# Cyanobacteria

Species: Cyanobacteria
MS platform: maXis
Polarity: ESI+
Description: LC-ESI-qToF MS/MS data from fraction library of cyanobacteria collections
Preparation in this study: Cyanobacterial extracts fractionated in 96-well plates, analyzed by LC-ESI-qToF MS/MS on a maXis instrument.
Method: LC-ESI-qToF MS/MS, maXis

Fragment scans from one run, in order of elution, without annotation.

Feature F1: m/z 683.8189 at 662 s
(227.0399, 6874), (235.2074, 5937), (320.9838, 7499), (346.9178, 7031), (348.9188, 6874), (363.0611, 9218), (383.7446, 9999), (389.0103, 6874), (431.0253, 6874), (431.0650, 6874), (448.0569, 5781), (473.0710, 7812), (499.1201, 6093), (615.7473, 6874), (615.8017, 6093), (616.7468, 6249), (617.7719, 6718), (618.7636, 6562), (621.6383, 6249), (655.4059, 6093), (667.8353, 6562), (680.7264, 7812)

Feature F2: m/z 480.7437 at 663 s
(140.1225, 9999), (159.0232, 6268), (173.2155, 7626), (216.9975, 6268), (258.9830, 6605), (343.2498, 7116), (441.4561, 5590), (469.2298, 7626), (469.8120, 9830), (475.2502, 8473)

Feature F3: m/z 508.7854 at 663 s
(184.9514, 4242), (228.0377, 4719), (229.0457, 3921), (242.9308, 3441), (290.9083, 3200), (301.2808, 3280), (306.9310, 4001), (368.9992, 3041), (371.3000, 9999), (375.3265, 3041), (395.8778, 3280), (433.9716, 3921), (442.3410, 3760), (451.9573, 3280), (453.9539, 3682), (470.0061, 3200), (470.3341, 4719), (490.7070, 3361), (502.6605, 3441), (505.0147, 3840), (505.4934, 3361), (506.7446, 3041)

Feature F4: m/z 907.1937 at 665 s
(227.0341, 9999), (228.0421, 929), (285.0180, 879), (355.1806, 962), (363.0618, 1576), (394.0308, 879), (421.4144, 1061), (431.0799, 2455), (432.0956, 978), (499.0889, 1659), (567.1088, 1410), (635.1132, 2488), (703.1268, 4196), (745.9443, 895), (771.1343, 4113), (777.8435, 1509), (839.1620, 1675), (839.8188, 1061), (841.8138, 1061), (902.9991, 862), (903.8878, 895), (905.0234, 1028)

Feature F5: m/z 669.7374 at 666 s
(159.0245, 4402), (227.0346, 9999), (244.0391, 1556), (301.3398, 1953), (357.9168, 1589), (362.9459, 1986), (363.0609, 6425), (431.0745, 4635), (463.0256, 1589), (476.0146, 1788), (488.9852, 1589), (499.0836, 3244), (603.6238, 1887), (632.6678, 2052), (641.1789, 1755), (659.2325, 1656), (659.7298, 1722), (666.1871, 1688), (666.6934, 2151), (667.2386, 4105), (667.7354, 3244), (668.0223, 1920)

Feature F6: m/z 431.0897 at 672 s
(127.1608, 631), (155.0868, 545), (159.0181, 1291), (182.9586, 760), (227.0347, 9999), (227.0851, 732), (228.0433, 502), (228.0699, 603), (295.0497, 717), (295.3021, 688), (320.9854, 545), (363.0677, 617), (389.3301, 502), (412.4236, 516), (428.3826, 545), (428.4639, 488), (429.4413, 459), (429.4771, 1893)

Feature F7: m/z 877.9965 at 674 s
(159.0252, 4494), (189.2055, 4220), (217.1840, 4127), (227.0381, 8621), (227.1663, 4127), (252.9736, 4404), (253.0623, 4769), (337.0580, 7155), (359.3927, 4311), (363.0608, 9999), (418.4072, 4127), (466.7140, 4127), (473.0774, 4404), (475.0708, 4404), (528.5518, 4311), (584.4731, 4311), (615.7230, 6331), (616.7262, 4220), (617.7363, 5777), (810.7817, 4404), (875.0324, 6787), (875.4120, 4127)

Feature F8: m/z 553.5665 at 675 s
(227.0431, 492), (497.4646, 9999), (498.4676, 3784), (499.4666, 1059), (550.8340, 536), (550.9119, 607), (551.8416, 436), (551.9071, 417)

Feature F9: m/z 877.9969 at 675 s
(159.0190, 5868), (181.0228, 3883), (201.0247, 3720), (227.0345, 9999), (257.0574, 4049), (363.0583, 3472), (371.2951, 4049), (431.0772, 6279), (461.2605, 3387), (541.0933, 3883), (542.1354, 4215), (583.4714, 4215), (593.6722, 3720), (609.0931, 4297), (616.7285, 5122), (742.7700, 3720), (757.0984, 3554), (779.7784, 3968), (814.7015, 3554), (842.8119, 6034), (874.4575, 6856), (876.1003, 5702)

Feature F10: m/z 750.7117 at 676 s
(97.0629, 976), (159.0225, 840), (227.0344, 2636), (230.2028, 957), (305.3105, 859), (363.0668, 1133), (424.8760, 879), (475.5216, 996), (480.7220, 859), (483.0244, 859), (494.7118, 918), (517.0475, 859), (635.0998, 1172), (653.5438, 898), (681.7749, 1465), (693.6183, 1328), (709.6417, 9999), (710.6455, 3730), (711.6426, 4179), (712.6469, 2890), (747.8804, 918), (748.7684, 1387)

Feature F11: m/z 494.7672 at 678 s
(159.0237, 1279), (217.0005, 790), (227.0356, 9999), (292.7575, 415), (293.0607, 472), (351.1375, 432), (357.2917, 432), (358.0294, 456), (363.0615, 1474), (365.4448, 415), (427.0714, 448), (451.9553, 587), (453.9597, 831), (488.0347, 505), (492.7381, 2338)

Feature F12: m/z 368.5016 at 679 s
(184.9584, 5239), (252.9778, 9999), (253.9631, 7143), (301.3199, 5078), (321.0010, 6982)

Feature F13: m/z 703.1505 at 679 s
(159.0217, 3047), (184.0378, 774), (189.1131, 862), (227.0375, 9999), (228.0352, 1127), (276.3059, 880), (363.0590, 5087), (431.0760, 7729), (495.4529, 810), (499.0846, 1461), (507.3209, 845), (567.1103, 2464), (606.2177, 774), (617.7236, 1267), (635.1158, 2042), (660.7301, 880), (670.2106, 2059), (671.2398, 880), (699.2242, 774), (699.7426, 1232), (699.8262, 792), (700.2614, 951)

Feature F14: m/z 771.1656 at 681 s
(159.0242, 1589), (227.0352, 9110), (229.0879, 953), (243.0208, 975), (243.7660, 1420), (363.0609, 1462), (431.0732, 6376), (432.0858, 1229), (482.4844, 911), (491.4923, 911), (495.5289, 995), (499.0851, 9999), (500.0977, 1737), (567.0978, 1780), (568.1250, 1038), (569.1157, 1186), (635.1282, 2287), (684.6444, 975), (703.1241, 1716), (705.7901, 1165), (706.8082, 975), (707.8097, 1144)

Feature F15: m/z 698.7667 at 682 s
(120.1312, 854), (146.1728, 1063), (159.0225, 2619), (207.0123, 892), (227.0352, 9999), (361.4268, 854), (381.1520, 759), (431.0749, 6679), (488.9673, 911), (499.0780, 1138), (501.5814, 778), (567.1003, 2942), (598.6413, 778), (628.7672, 1177), (629.5825, 911), (635.0974, 1841), (665.1833, 929), (670.2230, 759), (695.7867, 1196), (695.8453, 948), (696.7425, 1518), (696.9344, 1063)

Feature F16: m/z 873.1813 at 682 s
(128.9994, 2068), (159.0212, 5961), (164.9810, 2644), (201.0256, 2644), (227.0356, 9999), (244.0271, 2403), (363.0570, 7021), (372.2984, 2115), (431.0724, 6635), (432.0792, 2500), (465.0747, 2163), (499.0909, 3364), (528.9473, 2115), (567.1008, 4519), (635.1369, 2212), (645.7601, 2212), (666.7072, 3989), (705.7865, 2212), (804.8723, 5478), (832.6113, 2115), (839.1541, 2644), (839.8230, 2163)

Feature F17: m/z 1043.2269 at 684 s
(227.0350, 9999), (243.0145, 1214), (287.2971, 887), (295.0468, 2971), (303.2773, 797), (362.8923, 870), (363.0625, 3532), (372.3020, 779), (423.0295, 906), (431.0714, 1232), (431.1279, 779), (631.1261, 815), (672.7137, 887), (771.1354, 1214), (839.1411, 797), (865.6844, 797), (904.0456, 833), (907.2249, 1539), (909.2833, 815), (912.7012, 924), (999.1594, 1051), (1041.0472, 833)

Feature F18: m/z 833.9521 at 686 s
(123.1150, 1630), (158.9921, 3596), (218.9720, 1320), (226.9943, 9999), (227.9917, 1292), (228.9964, 1433), (294.9946, 1910), (338.2810, 1292), (362.9950, 2500), (366.9674, 1320), (430.9936, 3343), (467.6553, 1657), (495.1606, 1264), (532.9510, 1376), (557.3339, 1236), (566.9912, 5391), (630.6072, 1320), (634.9895, 2612), (670.1067, 1236), (702.9927, 2836), (830.7304, 1713), (831.6591, 1404)

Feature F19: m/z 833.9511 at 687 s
(88.9578, 1785), (158.9613, 1884), (173.0744, 1655), (218.9102, 1525), (226.9490, 9999), (227.9506, 1396), (271.1193, 1428), (294.9367, 2695), (362.9360, 2825), (417.3113, 1428), (430.9077, 2305), (437.1467, 1428), (443.1833, 1884), (473.8228, 1428), (498.8943, 2077), (531.8362, 1850), (566.8918, 4610), (699.4762, 1396), (702.8688, 5098), (765.5558, 2207), (769.5807, 1493), (781.6060, 1428)

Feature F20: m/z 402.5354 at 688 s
(95.0824, 2392), (121.0494, 2576), (146.1538, 3436), (150.0912, 9999), (151.0975, 2699), (160.1194, 2209), (236.9098, 2148), (265.9562, 2209), (332.2751, 2822), (359.1039, 2822), (400.2051, 2822), (400.2780, 3190), (400.3138, 2209), (400.3486, 1473)

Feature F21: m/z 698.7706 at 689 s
(142.9605, 909), (158.9649, 1058), (200.9506, 843), (226.9490, 9999), (294.9361, 1834), (307.9576, 1041), (311.9312, 793), (362.9276, 3238), (363.9331, 777), (388.8570, 925), (430.9157, 9765), (462.8527, 760), (498.9012, 3189), (566.8922, 8115), (634.8894, 1569), (650.6966, 810), (658.9813, 909), (669.4664, 1917), (694.4625, 793), (696.4725, 1140), (696.5585, 1354), (697.0245, 975)

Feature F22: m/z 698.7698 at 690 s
(158.9919, 860), (174.9666, 1481), (226.9940, 9999), (301.2704, 757), (362.9918, 3099), (428.2068, 981), (430.9961, 4199), (432.0011, 1171), (433.3326, 1205), (457.7950, 947), (498.9975, 1463), (558.9730, 860), (561.2006, 809), (566.9970, 2668), (616.0779, 878), (635.0027, 1119), (670.0536, 792), (677.2227, 895), (683.4723, 964), (688.1470, 809), (691.3666, 947), (696.6533, 1015)

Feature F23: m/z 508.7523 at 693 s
(135.1144, 3804), (180.1664, 3028), (227.1201, 2746), (238.9692, 3310), (242.2812, 3028), (254.2921, 2817), (256.2627, 9999), (257.2719, 3240), (262.9673, 2887), (284.2940, 8172), (298.0396, 3592), (301.9687, 3099), (327.3512, 3169), (340.3612, 4788), (389.1649, 2746), (410.4776, 2746), (441.3166, 3240), (475.3179, 3099), (475.3786, 3028), (500.6702, 2887), (505.5293, 3169), (506.3228, 3240)

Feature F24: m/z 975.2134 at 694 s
(54.0523, 977), (158.9614, 1476), (198.8283, 1122), (226.9492, 9999), (227.9486, 936), (243.9391, 1310), (294.9430, 936), (311.3208, 1227), (362.9254, 2724), (430.9157, 1621), (454.8540, 1122), (566.8766, 1372), (636.4193, 977), (702.8580, 1517), (703.8686, 1060), (770.8651, 1060), (837.4792, 1019), (838.8373, 1788), (839.5012, 1227), (842.6793, 936), (906.8109, 956), (971.8558, 956)

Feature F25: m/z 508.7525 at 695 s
(135.1193, 6024), (242.2878, 5127), (243.1154, 5127), (256.2626, 9615), (284.2966, 7820), (285.2971, 9485), (296.7601, 5127), (306.8992, 5000), (369.9006, 8074), (371.1601, 6024), (408.4087, 5640), (415.3546, 5770), (431.5030, 5381), (439.1449, 9226), (441.1376, 5640), (442.8988, 7436), (464.5263, 5381), (467.1160, 5770), (469.3176, 9999), (490.5312, 5381), (506.3416, 5127), (506.4849, 5381)

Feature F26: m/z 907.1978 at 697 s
(147.1168, 744), (157.0301, 760), (158.9916, 1597), (226.9929, 9999), (231.0375, 760), (294.9944, 1504), (317.2693, 713), (362.9905, 2015), (430.9926, 2512), (498.9918, 2496), (540.9954, 713), (596.8906, 729), (603.9955, 729), (634.9980, 2450), (638.9526, 713), (656.0377, 790), (702.9971, 2341), (770.9926, 2480), (839.6492, 760), (881.0970, 744), (904.8347, 1705), (905.6876, 1411)

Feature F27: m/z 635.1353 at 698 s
(158.9933, 1175), (187.1025, 480), (226.9941, 6982), (227.9969, 652), (229.1815, 506), (272.1461, 566), (294.9945, 1063), (362.9964, 9999), (363.9981, 1158), (365.0256, 506), (430.9980, 9442), (431.9970, 1372), (433.0091, 592), (498.9952, 2788), (567.0027, 695), (567.9886, 626), (620.5825, 763), (631.5742, 763), (631.6442, 532), (632.5665, 926), (632.6888, 823), (633.5418, 789)

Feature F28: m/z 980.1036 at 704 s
(224.9280, 3829), (226.9474, 9999), (262.1522, 3282), (294.9328, 6170), (363.2188, 3438), (425.1450, 3594), (430.9298, 6799), (466.5319, 3594), (498.8978, 4923), (566.8936, 3438), (591.2534, 4062), (642.4526, 3673), (685.7415, 3750), (708.8076, 3438), (709.5719, 4220), (710.5535, 3282), (773.0028, 3594), (779.5519, 5235), (812.0104, 5000), (839.8455, 3438), (913.5901, 4297), (977.7108, 4297)

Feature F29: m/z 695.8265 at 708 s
(187.1079, 9999), (226.9498, 9169), (242.9272, 6667), (261.1166, 7666), (299.9062, 6833), (311.2941, 8331), (396.2176, 6667), (411.3674, 9999), (417.2605, 8001), (421.8949, 7501), (423.2611, 6667), (512.8120, 7501), (557.8708, 7002), (561.4626, 6667), (566.8867, 7002), (628.9188, 7501), (630.4767, 7501), (630.7416, 9499), (691.5188, 7332), (692.4565, 9499), (693.0476, 6667), (693.9620, 7002)

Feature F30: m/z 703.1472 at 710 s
(158.9631, 5952), (158.9968, 802), (159.9668, 1034), (226.7859, 1141), (226.9505, 9999), (227.0766, 856), (227.9564, 909), (250.1256, 1247), (294.9387, 2335), (296.9981, 820), (337.1296, 820), (362.9241, 1889), (363.9424, 802), (412.9229, 1069), (430.9118, 9057), (430.9762, 909), (498.8953, 2512), (566.8913, 1426), (634.2150, 802), (698.9833, 1105), (700.5759, 1212), (701.4611, 1444)

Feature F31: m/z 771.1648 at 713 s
(106.9452, 767), (158.9111, 767), (158.9624, 3615), (159.9664, 735), (226.9492, 9999), (235.1284, 1236), (277.1393, 720), (336.9243, 1377), (362.9236, 3708), (430.9130, 2988), (475.3459, 986), (498.9059, 3332), (499.8978, 861), (566.8852, 3083), (634.8775, 2315), (635.4289, 1221), (699.4602, 876), (702.8610, 1330), (703.5577, 720), (712.5112, 720), (769.5378, 986), (769.6156, 720)

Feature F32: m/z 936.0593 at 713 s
(158.9620, 2965), (173.1377, 2344), (226.9497, 9999), (227.2531, 2654), (273.1949, 2079), (294.9413, 2079), (311.2899, 2123), (312.2989, 1902), (329.2544, 1946), (362.9259, 6147), (430.9164, 3761), (457.8442, 1946), (519.3719, 2167), (522.5950, 1946), (541.3840, 1990), (566.8846, 3538), (604.5077, 2831), (660.4514, 2079), (664.4534, 2919), (869.8215, 1902), (932.4304, 1902), (933.6612, 2212)

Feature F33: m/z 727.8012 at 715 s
(146.1176, 1969), (226.9469, 4439), (320.8688, 1776), (365.2156, 1930), (430.9141, 2124), (471.2706, 1737), (488.8839, 3244), (543.5094, 1969), (592.8063, 1737), (660.4583, 2858), (661.4501, 1737), (663.4310, 1892), (685.4322, 9999), (686.4393, 4633), (687.4348, 1814), (698.4822, 1930), (698.9972, 2047), (705.8055, 2163), (724.5793, 1776), (724.9329, 1969), (725.0239, 1969), (725.5448, 5250)

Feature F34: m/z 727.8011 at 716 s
(218.9096, 1553), (226.9494, 5666), (362.9239, 2805), (420.8890, 1335), (422.8793, 1307), (430.9039, 2070), (456.8415, 1879), (522.6147, 1362), (592.8120, 1335), (657.3481, 2397), (660.4471, 1771), (661.4973, 1335), (679.4116, 1471), (685.4330, 9999), (686.4363, 3813), (705.4286, 1307), (705.9730, 1335), (709.4562, 1443), (724.5187, 1824), (725.4777, 1662), (725.5469, 1635), (725.5874, 2070)

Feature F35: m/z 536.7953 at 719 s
(128.9479, 4504), (226.9480, 5406), (270.3147, 4053), (284.2889, 9821), (310.9091, 5224), (318.7861, 3962), (371.1570, 4684), (398.9835, 4504), (403.3755, 4773), (430.9018, 4053), (454.7879, 5135), (471.7907, 9999), (494.5268, 6574), (494.5674, 4864), (533.2988, 4142), (533.5291, 6485), (533.8221, 6126), (533.8688, 4593), (534.2610, 5224), (534.3468, 8644), (534.5480, 8195), (534.7427, 4864)

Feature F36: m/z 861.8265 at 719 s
(158.9650, 3045), (216.9206, 2586), (226.9491, 9999), (288.9439, 2872), (290.0002, 2759), (320.1376, 2644), (345.3637, 3391), (352.8926, 2356), (362.9197, 4654), (384.4206, 2872), (430.9100, 2471), (453.8727, 2356), (496.8290, 2356), (563.3215, 2644), (583.2440, 7184), (584.2489, 3966), (586.2574, 2529), (605.2458, 2816), (625.5045, 3103), (723.5270, 2471), (858.7005, 2586), (859.6522, 2413)

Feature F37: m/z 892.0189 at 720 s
(146.1147, 2791), (158.9626, 2921), (172.0907, 2921), (216.9266, 2661), (226.9475, 9999), (387.3679, 3180), (394.3862, 3310), (407.1891, 2726), (438.4970, 3180), (464.3483, 3180), (496.5674, 2791), (522.5911, 3310), (548.3286, 3180), (566.8980, 3310), (580.5237, 3051), (689.6301, 2726), (712.0120, 3051), (753.5342, 2856), (801.5157, 2986), (824.5394, 2986), (889.6380, 5129), (889.6940, 2986)

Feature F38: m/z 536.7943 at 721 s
(215.1222, 4067), (218.8683, 4406), (226.9471, 9999), (284.2887, 4152), (285.3009, 3899), (298.9706, 4152), (312.2605, 4492), (323.2894, 4577), (336.9257, 3899), (366.1734, 4746), (371.1515, 4492), (378.6917, 4831), (453.7768, 9238), (454.7807, 5849), (456.8539, 4238), (492.5209, 4324), (494.5290, 5849), (507.2982, 4746), (533.3980, 4917), (534.4418, 4492), (534.5515, 4917), (535.2357, 4324)

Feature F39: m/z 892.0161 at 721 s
(146.1196, 3261), (226.9526, 9999), (282.0050, 2978), (369.1877, 2765), (389.3014, 2836), (420.8891, 3049), (430.9086, 5317), (431.9124, 2836), (447.9028, 3616), (460.7965, 2765), (465.2060, 3049), (472.9034, 2907), (494.5669, 4469), (521.2460, 3403), (537.1201, 2765), (539.9554, 3121), (621.5102, 3332), (634.8730, 4398), (651.9052, 2978), (693.8698, 3121), (811.5074, 2907), (888.7383, 2765)

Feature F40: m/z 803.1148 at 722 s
(122.0909, 1178), (123.0958, 924), (158.9623, 4087), (159.9653, 878), (199.1057, 970), (226.9480, 9999), (228.9451, 1085), (268.9276, 1063), (278.1454, 1201), (284.1510, 970), (294.9381, 1662), (346.9633, 993), (362.9197, 2563), (430.9094, 2978), (498.8927, 1893), (523.3168, 947), (523.6064, 1016), (558.9383, 878), (637.3603, 947), (665.4343, 901), (747.5581, 1039), (770.8483, 1293)

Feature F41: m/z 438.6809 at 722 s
(144.8577, 2514), (159.0637, 2322), (168.9475, 2903), (214.2105, 2386), (226.9496, 3417), (242.2567, 2450), (242.9231, 3611), (256.2605, 3417), (259.8598, 2386), (264.1273, 2322), (340.1929, 2580), (371.1595, 9999), (395.4201, 2450), (398.0717, 3094), (430.9741, 2772), (436.2072, 2450)

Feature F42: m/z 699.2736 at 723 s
(157.1023, 587), (158.9599, 2149), (177.9035, 641), (188.1019, 694), (226.9486, 9999), (227.9639, 1055), (294.9311, 587), (362.9249, 3630), (362.9795, 694), (363.9393, 614), (373.2761, 734), (424.0334, 614), (430.9125, 3418), (498.8972, 1108), (559.8771, 574), (562.3752, 601), (566.8860, 2123), (629.5227, 934), (630.5117, 641), (634.4307, 841), (634.8922, 681), (681.0382, 574)

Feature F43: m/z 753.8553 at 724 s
(113.0844, 1767), (142.9478, 1609), (158.9627, 3596), (226.9489, 6247), (243.0912, 1862), (257.2485, 1703), (336.9374, 1956), (362.9230, 2177), (430.9093, 2208), (497.3080, 9999), (499.3210, 1672), (566.8804, 2524), (591.4854, 1672), (633.5295, 1862), (687.3766, 1703), (700.4704, 1734), (709.3777, 5427), (710.3812, 5743), (711.3776, 2713), (712.3793, 1672), (738.6342, 2271), (751.4887, 1703)

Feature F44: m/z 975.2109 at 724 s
(134.9988, 819), (174.9457, 850), (226.9485, 9999), (295.0926, 882), (362.9232, 1780), (430.9120, 1481), (438.5136, 787), (466.5202, 787), (495.5683, 819), (498.8923, 1008), (538.4919, 850), (541.2660, 866), (566.8806, 1023), (634.8750, 1433), (702.8669, 1481), (770.8557, 1953), (777.5382, 771), (779.5353, 1134), (838.8359, 2646), (839.4756, 803), (970.6466, 1197), (972.6401, 1134)

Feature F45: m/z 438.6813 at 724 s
(126.1259, 7303), (140.0483, 8459), (214.2072, 7688), (226.9372, 7688), (242.2780, 7881), (270.3169, 8651), (356.1570, 9614), (371.1623, 9806), (371.2138, 6922), (400.0028, 9999)

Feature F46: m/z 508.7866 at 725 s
(98.0936, 3285), (235.1269, 2937), (243.2883, 2656), (256.2586, 4055), (256.3147, 3076), (256.8332, 2656), (270.3109, 5174), (273.7986, 3705), (284.2830, 2377), (304.8865, 3634), (318.7900, 2517), (325.3284, 2517), (334.7997, 2656), (371.1597, 9999), (372.1529, 2937), (386.7615, 2587), (412.4383, 3145), (466.3018, 3497), (471.8014, 2377), (489.8025, 2587), (505.3148, 3285), (506.5292, 2446)

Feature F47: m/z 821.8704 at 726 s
(134.9985, 709), (142.9333, 768), (226.9500, 3132), (227.9481, 635), (235.1299, 827), (245.0544, 650), (270.9809, 679), (285.1784, 635), (362.9275, 960), (497.2987, 1019), (514.8737, 783), (524.4811, 827), (753.5442, 9999), (754.5493, 2068), (754.6587, 753), (755.5459, 1005), (756.5690, 650), (770.8539, 886), (775.5207, 857), (785.5527, 724), (791.5427, 650), (819.5119, 857)

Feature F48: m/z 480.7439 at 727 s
(137.0946, 8041), (154.8159, 8823), (228.2281, 9020), (228.2582, 6865), (229.2342, 9217), (256.2888, 8435), (278.8501, 9808), (284.3262, 9611), (411.1108, 8238), (420.9570, 7647), (438.4682, 7450), (477.2678, 7450), (477.3461, 8238), (478.4771, 9999), (479.2130, 9611)

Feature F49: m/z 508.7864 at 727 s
(162.0918, 7212), (226.9466, 7212), (230.1048, 6554), (255.2832, 6393), (256.2591, 6393), (270.3300, 9180), (284.2993, 6554), (284.3329, 6393), (363.7809, 7373), (366.8715, 7373), (372.9834, 8361), (394.4270, 7373), (439.1540, 6554), (442.9149, 6883), (443.3003, 9341), (466.4705, 6554), (469.2768, 9341), (471.7975, 6883), (479.8622, 9012), (491.0066, 6883), (492.5952, 7048), (506.5610, 9999)

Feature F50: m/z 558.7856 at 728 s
(111.1125, 2307), (226.9506, 9999), (290.2215, 2896), (298.3145, 2036), (298.9197, 2307), (306.1707, 2397), (329.1158, 1856), (337.9391, 2353), (352.8988, 3122), (354.8947, 3301), (362.9196, 4253), (468.8803, 2806), (485.9534, 1810), (488.8264, 2036), (493.1271, 2081), (493.1606, 1856), (507.1381, 1900), (509.8753, 2443), (551.8212, 2126), (555.3392, 2263), (555.8438, 2036), (556.4611, 1856)

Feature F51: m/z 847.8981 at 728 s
(50.9740, 875), (158.9606, 700), (226.9484, 834), (241.0624, 632), (291.1510, 646), (309.1408, 700), (497.3069, 901), (498.3120, 1157), (523.3265, 794), (566.9089, 727), (632.1831, 754), (776.5511, 727), (779.5613, 9999), (780.5635, 3996), (781.5703, 1454), (802.5385, 983), (843.5741, 1050), (844.0854, 673), (844.5809, 794), (844.6172, 1319), (845.5795, 821), (845.6320, 875)

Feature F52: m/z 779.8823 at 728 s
(201.0885, 916), (203.0573, 1185), (226.9465, 3271), (239.2419, 1659), (243.0837, 1375), (265.2513, 885), (297.2751, 948), (313.2714, 1817), (339.2870, 2118), (379.1278, 853), (420.9626, 901), (497.3084, 9999), (498.3121, 2591), (499.3134, 1295), (500.3337, 1312), (523.3246, 8089), (524.3278, 2654), (617.5139, 1659), (725.5566, 1011), (776.5580, 853), (776.9050, 996), (777.5747, 1627)

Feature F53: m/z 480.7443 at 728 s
(81.9457, 9999), (152.1025, 7068), (216.9280, 8103), (226.9532, 6551), (228.2650, 6896), (243.9419, 6379), (270.3114, 6379), (347.1879, 8965), (367.1396, 7930), (367.1968, 7068), (381.3045, 7930), (394.0966, 7413), (441.2764, 7758), (447.1100, 8103), (450.2416, 7758), (453.4308, 6379), (463.5114, 7585), (466.3303, 6379), (477.3825, 6379), (478.2351, 6206), (478.3896, 7585), (479.1462, 8275)

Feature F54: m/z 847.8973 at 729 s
(185.0880, 423), (224.1321, 423), (226.9440, 479), (497.3099, 1061), (498.3109, 995), (499.2927, 498), (523.3287, 676), (537.3027, 563), (709.5077, 441), (731.7875, 498), (760.8052, 507), (779.5643, 9999), (780.0790, 507), (780.5671, 4216), (781.5702, 1963), (782.5907, 526), (843.6319, 460), (844.0810, 1437), (844.1445, 507), (844.5377, 545), (844.5861, 657), (845.0995, 920)

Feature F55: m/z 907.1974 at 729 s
(207.1409, 989), (226.9495, 9999), (227.9504, 1579), (292.9612, 1024), (362.9240, 3733), (371.1539, 920), (430.9120, 1771), (431.9339, 886), (464.2014, 920), (498.9043, 1128), (522.2491, 972), (566.8892, 1233), (579.5118, 903), (634.8734, 2778), (702.8688, 3037), (703.8736, 937), (770.8469, 2534), (779.5558, 1024), (780.5640, 1267), (838.8417, 1146), (903.5739, 1007), (903.6504, 1459)

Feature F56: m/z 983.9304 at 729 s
(155.1087, 945), (158.9599, 1366), (226.9492, 1226), (248.2497, 840), (299.0700, 823), (374.2232, 858), (430.9236, 823), (439.1930, 806), (494.5607, 1559), (523.3170, 1208), (778.8436, 911), (779.5657, 9999), (780.5710, 4289), (781.5757, 2084), (801.5558, 858), (846.8002, 840), (847.5505, 1208), (869.5317, 1086), (936.8342, 1103), (937.5158, 2697), (938.5274, 1173), (980.7521, 806)

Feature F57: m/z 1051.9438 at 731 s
(158.9611, 616), (198.0861, 433), (226.9480, 1665), (497.3173, 599), (523.3472, 416), (537.2940, 533), (563.3126, 475), (567.8917, 466), (744.8281, 424), (779.5656, 9999), (780.5637, 5180), (781.5701, 2397), (801.5433, 1507), (847.5604, 441), (919.5862, 408), (937.5245, 491), (1005.5089, 3064), (1006.5129, 991), (1007.5095, 1099), (1008.5817, 491), (1048.7175, 566), (1049.7499, 1532)

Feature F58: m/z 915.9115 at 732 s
(226.9793, 484), (305.1618, 411), (407.2832, 405), (497.2965, 1048), (523.3258, 1174), (524.3257, 451), (779.5603, 9999), (780.5618, 5917), (781.5695, 2130), (782.5690, 584), (869.5122, 405), (911.6649, 518)

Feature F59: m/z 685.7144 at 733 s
(227.1262, 6176), (243.1244, 8234), (317.3004, 6029), (354.7803, 7205), (362.9196, 7499), (393.3727, 6470), (423.2915, 5882), (433.3562, 6470), (451.2625, 6176), (479.1347, 6176), (481.2582, 6029), (496.2589, 9999), (605.3374, 6176), (621.4015, 6764), (621.5148, 7940), (650.2264, 6470), (665.5376, 6176), (682.5026, 6323), (682.6013, 6029), (682.8717, 8529), (683.4266, 6323), (685.7242, 6176)

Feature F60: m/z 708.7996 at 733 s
(226.9463, 1711), (281.1176, 944), (307.1150, 962), (439.2029, 3136), (440.2051, 2049), (468.3247, 909), (494.5636, 1158), (495.0716, 944), (495.2637, 9999), (496.2662, 6165), (497.2751, 1604), (507.1472, 1478), (551.3260, 8765), (552.3318, 4080), (607.3960, 2227), (608.3859, 2174), (663.4519, 6681), (664.4517, 5294), (665.4633, 1942), (705.4937, 1461), (706.3393, 962), (706.4615, 1105)
